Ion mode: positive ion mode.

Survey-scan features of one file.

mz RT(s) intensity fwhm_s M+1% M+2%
692.649 946 3.7e1 5 - -
534.465 946 3.5e1 7 - -
663.598 946 2.4e1 7 - -
506.428 946 2.0e1 4 - -
657.596 946 1.5e1 5 - -
185.113 946 7.1e0 3 - -
562.493 947 5.2e1 7 - -
630.539 947 4.9e1 5 - -
524.476 947 4.7e1 5 - -
635.571 947 3.5e1 6 - -
553.505 947 2.9e1 4 - -
661.579 947 2.1e1 5 - -
482.446 947 2.1e1 6 - -
217.098 947 1.3e1 4 - -
574.357 947 1.3e1 5 - -
157.084 947 1.2e1 4 - -
186.979 947 4.4e1 16 - -
577.506 947 3.2e1 5 - -
642.534 947 3.0e1 6 - -
129.996 947 1.1e1 5 - -
596.563 948 5.2e1 9 - -
676.616 948 3.7e1 3 - -
567.523 948 3.7e1 12 - -
614.511 948 3.3e1 5 - -
575.497 948 2.5e1 8 - -
884.386 948 2.2e1 8 - -
615.515 948 2.2e1 7 - -
124.091 948 9.2e0 5 - -
548.469 948 4.3e1 6 - -
637.583 948 3.1e1 7 - -
634.565 949 5.0e1 3 - -
690.621 949 3.3e1 5 - -
512.487 949 3.2e1 6 - -
498.473 949 2.8e1 11 - -
563.492 949 2.5e1 4 - -
115.971 949 2.2e1 5 - -
673.606 949 1.7e1 8 - -
144.983 949 5.4e1 5 - -
664.616 949 3.5e1 3 - -
677.624 950 2.3e1 5 - -
